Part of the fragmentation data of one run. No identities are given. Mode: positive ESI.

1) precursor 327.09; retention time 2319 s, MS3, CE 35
137.0922 9
165.1634 41
183.0516 31
200.7618 6
249.2523 4
263.3154 13
278.8073 13
291.0312 17
309.1834 100

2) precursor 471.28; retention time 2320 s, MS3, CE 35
135.2429 7
149.0262 6
219.4237 7
229.1546 5
235.1796 6
271.3268 14
290.8715 16
309.0708 13
313.2168 9
327.1586 100
387.1123 12
393.3262 12
435.3231 13
453.3954 50

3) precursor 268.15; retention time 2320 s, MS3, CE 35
212.1344 100
224.0484 3
252.1652 11

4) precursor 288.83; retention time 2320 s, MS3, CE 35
156.6800 47
178.9518 21
225.0219 36
229.1222 73
235.4292 22
253.0900 70
258.9547 52
271.1643 100

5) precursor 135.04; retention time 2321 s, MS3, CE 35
78.9580 4
92.9075 36
106.9748 100
118.9394 9

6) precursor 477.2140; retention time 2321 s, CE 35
288.9438 6
431.2307 100

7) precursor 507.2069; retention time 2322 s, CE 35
309.1897 16
327.2041 17
345.1268 6
453.0616 7
471.2285 25
488.4176 16
489.2335 100
489.9443 3
497.8380 4

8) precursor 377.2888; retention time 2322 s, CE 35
122.9803 6
152.9679 35
185.0731 7
214.9883 10
265.1786 6
282.8731 100
286.2328 7
318.2928 11
324.1354 16
331.3937 10
333.4078 11
341.8581 18
359.2370 72
368.1753 11

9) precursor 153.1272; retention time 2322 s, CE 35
92.9973 16
94.9377 4
106.9267 8
109.0563 4
135.0896 100

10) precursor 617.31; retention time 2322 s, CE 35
231.1430 100
429.2147 14
436.9244 18
453.9750 17
455.2802 17
479.4673 8
532.3610 11
562.1418 13
563.4860 15
580.6282 20
581.2704 15
593.3444 7
598.5820 37
599.3220 51

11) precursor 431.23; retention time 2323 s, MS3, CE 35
225.0554 26
242.9747 38
260.9037 6
324.8760 4
376.6386 3
377.2772 45
395.1771 79
411.2141 6
413.1546 100

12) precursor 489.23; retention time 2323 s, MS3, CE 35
263.0453 8
273.2943 13
279.2847 9
289.2242 12
290.9041 58
309.2376 100
318.3212 11
327.1624 55
345.1203 11
360.1503 9
398.2008 9
434.9093 10
453.2990 48
471.2870 43

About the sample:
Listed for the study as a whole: food metagenome, blank sample
Acquired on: LTQ-FT (Thermo Fisher Scientific)
Run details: organism: food metagenome; food: Honey
Project: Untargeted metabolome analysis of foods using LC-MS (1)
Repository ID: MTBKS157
